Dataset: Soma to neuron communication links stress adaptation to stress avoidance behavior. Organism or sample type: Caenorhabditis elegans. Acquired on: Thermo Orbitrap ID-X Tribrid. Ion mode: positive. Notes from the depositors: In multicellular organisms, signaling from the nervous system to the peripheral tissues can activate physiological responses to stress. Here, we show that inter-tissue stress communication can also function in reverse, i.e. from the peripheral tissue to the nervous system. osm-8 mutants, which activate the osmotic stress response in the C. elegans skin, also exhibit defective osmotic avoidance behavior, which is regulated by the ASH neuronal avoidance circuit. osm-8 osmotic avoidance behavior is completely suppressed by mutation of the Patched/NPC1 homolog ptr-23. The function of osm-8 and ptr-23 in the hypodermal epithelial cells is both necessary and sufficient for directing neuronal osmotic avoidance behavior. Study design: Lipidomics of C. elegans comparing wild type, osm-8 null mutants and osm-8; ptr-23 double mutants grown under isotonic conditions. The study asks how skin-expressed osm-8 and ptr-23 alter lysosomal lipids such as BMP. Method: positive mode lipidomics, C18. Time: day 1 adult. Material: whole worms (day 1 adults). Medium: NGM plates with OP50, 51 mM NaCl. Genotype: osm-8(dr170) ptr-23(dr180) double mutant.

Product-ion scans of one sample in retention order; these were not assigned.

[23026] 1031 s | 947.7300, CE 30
mz[113.0597] = 9.9
mz[146.0604] = 6.8
mz[173.0822] = 4.9
mz[192.0653] = 100.0
mz[220.0610] = 8.5
mz[252.0868] = 37.0
mz[680.5947] = 9.8
mz[740.6218] = 15.2
mz[741.6202] = 6.1

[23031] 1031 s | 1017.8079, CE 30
mz[172.8262] = 93.2
mz[408.8650] = 95.8
mz[666.7893] = 100.0
mz[870.9281] = 85.4

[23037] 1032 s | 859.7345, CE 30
mz[173.8992] = 18.2
mz[184.0742] = 37.0
mz[249.0414] = 21.1
mz[250.2536] = 100.0
mz[284.7929] = 18.3
mz[493.7296] = 21.5
mz[536.3463] = 21.6
mz[616.6027] = 33.6

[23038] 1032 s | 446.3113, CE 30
mz[74.0977] = 28.8
mz[88.1119] = 100.0
mz[106.0153] = 28.1
mz[273.2067] = 28.3
mz[412.1455] = 29.3

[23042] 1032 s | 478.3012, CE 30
mz[53.1570] = 4.8
mz[88.1119] = 100.0
mz[94.1640] = 4.1
mz[117.6891] = 4.6
mz[123.7505] = 4.8
mz[281.2447] = 5.0
mz[402.5342] = 4.7

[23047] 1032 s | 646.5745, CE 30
mz[71.8419] = 5.5
mz[646.5743] = 100.0

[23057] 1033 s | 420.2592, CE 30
mz[97.8548] = 88.2
mz[99.0440] = 100.0
mz[116.0379] = 75.1
mz[238.8360] = 92.6

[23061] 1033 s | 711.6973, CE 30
mz[88.1119] = 100.0
mz[118.1229] = 3.0

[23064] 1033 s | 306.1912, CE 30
mz[57.1936] = 76.6
mz[58.8407] = 95.6
mz[103.2689] = 100.0
mz[188.0552] = 86.3
mz[274.6251] = 86.9

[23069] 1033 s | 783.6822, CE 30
mz[184.0740] = 100.0
mz[246.5396] = 37.5
mz[363.2880] = 54.6
mz[417.7249] = 49.5

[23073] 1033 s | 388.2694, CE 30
mz[67.9577] = 24.3
mz[88.1120] = 100.0
mz[166.8174] = 19.9
mz[207.0567] = 22.1

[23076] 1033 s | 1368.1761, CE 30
mz[225.8121] = 7.7
mz[339.2888] = 100.0
mz[353.3055] = 24.9
mz[406.3092] = 30.1
mz[498.2197] = 8.1

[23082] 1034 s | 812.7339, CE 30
mz[88.1120] = 100.0
mz[95.0854] = 3.1
mz[109.1012] = 2.9
mz[184.0744] = 3.8
mz[671.5985] = 32.4
mz[672.6008] = 8.1

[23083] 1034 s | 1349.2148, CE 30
mz[238.2524] = 21.1
mz[250.2527] = 100.0
mz[268.2644] = 15.6
mz[281.2614] = 4.4
mz[442.2238] = 3.9
mz[576.5696] = 9.8
mz[588.5700] = 25.5
mz[606.5867] = 19.8

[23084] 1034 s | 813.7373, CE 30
mz[88.1119] = 100.0
mz[89.1152] = 12.2
mz[95.0859] = 3.6
mz[184.0727] = 21.2
mz[238.2536] = 7.4
mz[250.2527] = 29.3
mz[268.2647] = 3.9
mz[616.6042] = 7.3
mz[634.6158] = 5.3
mz[672.5996] = 32.0

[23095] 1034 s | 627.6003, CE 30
mz[239.2566] = 17.2
mz[250.2525] = 61.1
mz[251.2573] = 70.8
mz[252.2619] = 34.7
mz[268.2632] = 40.0
mz[269.2660] = 23.4
mz[286.2735] = 33.0
mz[287.2788] = 19.0
mz[591.5835] = 24.5
mz[609.6005] = 100.0

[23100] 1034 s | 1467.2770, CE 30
mz[164.1779] = 10.6
mz[173.0806] = 100.0
mz[184.0744] = 25.1
mz[234.1337] = 11.5
mz[257.0021] = 12.6
mz[1455.4989] = 12.4

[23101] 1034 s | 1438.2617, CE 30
mz[184.0747] = 100.0
mz[244.0770] = 29.1
mz[299.2640] = 31.2
mz[535.8621] = 39.4

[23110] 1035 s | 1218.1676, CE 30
mz[250.2525] = 100.0
mz[443.0379] = 87.9

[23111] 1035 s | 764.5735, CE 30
mz[102.1274] = 100.0
mz[106.8724] = 8.6
mz[184.0742] = 10.4
mz[743.9079] = 7.5
mz[751.7602] = 8.1

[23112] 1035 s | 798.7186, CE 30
mz[184.0735] = 100.0
mz[250.2531] = 95.3
mz[251.2561] = 70.8
mz[252.2598] = 32.1
mz[628.3069] = 30.2
mz[691.2379] = 34.9

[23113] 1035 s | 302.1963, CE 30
mz[64.3313] = 83.8
mz[102.6847] = 100.0
mz[129.8091] = 94.9
mz[157.8343] = 85.6
mz[179.5391] = 90.9
mz[285.4350] = 88.2
mz[297.8351] = 82.6

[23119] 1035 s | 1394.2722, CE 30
mz[184.0733] = 100.0
mz[188.0300] = 72.9
mz[250.2532] = 75.4
mz[507.2044] = 82.7

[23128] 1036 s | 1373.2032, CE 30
mz[646.5805] = 26.8
mz[647.5818] = 43.9
mz[648.5867] = 11.1
mz[747.6079] = 72.3
mz[748.6150] = 100.0
mz[749.6118] = 56.9

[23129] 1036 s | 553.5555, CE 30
mz[59.0606] = 100.0
mz[64.4841] = 46.8
mz[182.7022] = 51.2
mz[345.9007] = 48.6
mz[380.2027] = 42.8

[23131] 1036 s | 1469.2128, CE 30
mz[173.0804] = 92.9
mz[184.0741] = 84.6
mz[211.2531] = 48.4
mz[339.2882] = 100.0
mz[866.1895] = 50.1
mz[1199.2991] = 51.2

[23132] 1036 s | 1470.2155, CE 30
mz[184.0736] = 48.0
mz[187.7977] = 31.2
mz[272.9778] = 33.5
mz[339.2906] = 100.0
mz[406.3061] = 35.8
mz[1010.2721] = 33.1
mz[1028.7606] = 34.3

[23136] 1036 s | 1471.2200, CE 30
mz[184.0731] = 9.3
mz[189.0129] = 10.0
mz[200.8961] = 7.5
mz[334.3646] = 7.1
mz[552.9820] = 9.6
mz[747.6133] = 100.0
mz[748.6014] = 10.1
mz[903.3301] = 12.3
mz[949.8785] = 8.5

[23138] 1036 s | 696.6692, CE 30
mz[74.0963] = 100.0
mz[86.1493] = 30.0
mz[128.3964] = 30.0
mz[160.4864] = 33.0
mz[253.7448] = 30.2
mz[308.0735] = 36.3
mz[316.4280] = 32.0
mz[407.5659] = 31.1

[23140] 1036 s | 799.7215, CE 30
mz[88.0017] = 21.9
mz[133.8753] = 21.7
mz[184.0739] = 100.0
mz[338.2051] = 26.0

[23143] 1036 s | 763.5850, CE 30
mz[95.0511] = 35.3
mz[99.4403] = 36.6
mz[102.1278] = 100.0
mz[184.0738] = 60.5
mz[272.6259] = 40.0

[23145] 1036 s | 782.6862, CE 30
mz[184.0738] = 100.0
mz[275.9308] = 43.3
mz[407.7261] = 49.3
mz[592.4608] = 57.5

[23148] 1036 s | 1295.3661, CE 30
mz[299.0664] = 31.4
mz[341.0184] = 36.8
mz[355.0708] = 100.0
mz[356.0687] = 32.2
mz[359.0258] = 53.9
mz[409.1709] = 27.9
mz[597.1957] = 33.9
mz[1062.1960] = 30.5

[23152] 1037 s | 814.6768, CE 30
mz[88.1119] = 75.4
mz[89.1155] = 15.2
mz[184.0736] = 100.0
mz[250.2526] = 62.4
mz[268.2656] = 11.4
mz[312.0611] = 9.6
mz[616.6049] = 21.8

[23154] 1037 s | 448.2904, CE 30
mz[59.0603] = 17.5
mz[74.0963] = 16.1
mz[88.1120] = 100.0
mz[102.1277] = 14.7

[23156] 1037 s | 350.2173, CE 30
mz[60.2580] = 90.0
mz[60.8413] = 85.8
mz[137.0371] = 84.9
mz[137.4834] = 84.7
mz[181.7658] = 100.0
mz[276.7018] = 90.8

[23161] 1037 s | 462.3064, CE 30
mz[59.0603] = 44.7
mz[88.1120] = 100.0
mz[102.1275] = 80.2
mz[102.9003] = 31.7

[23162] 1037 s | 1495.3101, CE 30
mz[184.0725] = 100.0
mz[192.7847] = 78.2
mz[317.2979] = 89.6
mz[426.5161] = 77.1

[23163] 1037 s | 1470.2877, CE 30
mz[184.0741] = 100.0
mz[272.3351] = 51.7
mz[346.0658] = 56.6
mz[634.8904] = 49.0

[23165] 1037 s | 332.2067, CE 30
mz[51.8170] = 57.6
mz[59.1928] = 63.3
mz[61.7684] = 52.7
mz[77.1840] = 60.7
mz[88.1121] = 100.0
mz[98.7721] = 57.2
mz[282.0426] = 55.4
mz[326.4766] = 58.3

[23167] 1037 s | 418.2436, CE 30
mz[58.7622] = 24.8
mz[58.7663] = 28.3
mz[88.1119] = 100.0
mz[102.1275] = 30.1
mz[255.6804] = 27.3
mz[304.2217] = 26.7

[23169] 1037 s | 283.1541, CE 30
mz[109.1850] = 85.4
mz[213.8987] = 100.0
mz[242.5608] = 91.5

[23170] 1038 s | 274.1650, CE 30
mz[62.7090] = 82.3
mz[64.9365] = 81.2
mz[65.2922] = 96.5
mz[108.7942] = 80.8
mz[193.1223] = 100.0
mz[228.6415] = 85.1

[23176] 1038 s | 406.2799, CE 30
mz[58.9770] = 35.5
mz[88.1118] = 100.0
mz[395.9002] = 33.0

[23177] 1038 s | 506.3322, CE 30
mz[59.9562] = 23.0
mz[88.1123] = 100.0
mz[117.0863] = 23.7
mz[239.7865] = 21.4

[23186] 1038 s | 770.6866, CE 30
mz[113.0599] = 39.9
mz[184.0731] = 31.4
mz[353.3068] = 100.0
mz[367.3204] = 85.0

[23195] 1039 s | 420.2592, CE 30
mz[59.0606] = 100.0
mz[88.1125] = 64.2
mz[283.9469] = 61.2
mz[351.7392] = 58.7

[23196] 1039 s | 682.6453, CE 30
mz[422.0025] = 89.7
mz[450.4897] = 91.6
mz[461.5564] = 87.7
mz[521.0598] = 100.0

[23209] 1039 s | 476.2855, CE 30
mz[54.0819] = 52.1
mz[59.0605] = 58.0
mz[76.0527] = 53.9
mz[88.1117] = 100.0
mz[88.9228] = 58.3

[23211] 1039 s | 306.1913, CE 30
mz[72.1406] = 70.9
mz[89.0159] = 83.7
mz[91.4236] = 84.4
mz[213.3947] = 84.0
mz[239.1322] = 100.0

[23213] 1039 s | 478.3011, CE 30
mz[88.1120] = 100.0
mz[102.1276] = 3.4
mz[132.0419] = 3.2
mz[246.2281] = 3.3
mz[266.1607] = 3.2
mz[367.2885] = 3.5

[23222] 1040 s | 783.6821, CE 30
mz[88.1120] = 100.0
mz[141.7327] = 8.9
mz[184.0739] = 41.6
mz[278.7414] = 6.5

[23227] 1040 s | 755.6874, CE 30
mz[100.6935] = 77.1
mz[111.4405] = 79.9
mz[506.8081] = 100.0

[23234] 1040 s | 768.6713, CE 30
mz[95.0861] = 37.6
mz[120.9663] = 48.1
mz[121.1016] = 44.9
mz[164.0086] = 100.0
mz[184.0733] = 52.5
mz[447.3467] = 67.7
mz[605.5857] = 84.9
mz[725.5439] = 81.5

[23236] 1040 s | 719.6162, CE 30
mz[79.9577] = 5.5
mz[80.0690] = 0.6
mz[659.5975] = 3.0
mz[719.6157] = 100.0

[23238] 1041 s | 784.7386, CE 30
mz[88.1120] = 100.0
mz[184.0730] = 8.0

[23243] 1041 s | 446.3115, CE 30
mz[51.2238] = 21.9
mz[52.4639] = 19.1
mz[64.1639] = 18.4
mz[78.4714] = 17.6
mz[88.1118] = 100.0
mz[96.7449] = 19.7
mz[99.3829] = 16.4
mz[102.1275] = 41.8
mz[130.4750] = 17.1
mz[271.9200] = 19.2

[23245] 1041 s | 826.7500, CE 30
mz[92.9032] = 31.1
mz[102.1276] = 55.0
mz[184.0733] = 100.0
mz[214.1649] = 33.4
mz[288.7072] = 37.6
mz[574.2078] = 31.8

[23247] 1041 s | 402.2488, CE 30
mz[87.9085] = 26.1
mz[88.1121] = 100.0
mz[102.1279] = 75.2
mz[146.8531] = 26.5
mz[196.0782] = 27.7
mz[312.7236] = 26.5

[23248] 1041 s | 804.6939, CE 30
mz[86.0964] = 2.8
mz[184.0426] = 2.1
mz[184.0732] = 100.0
mz[185.0766] = 21.9
mz[186.0773] = 13.1
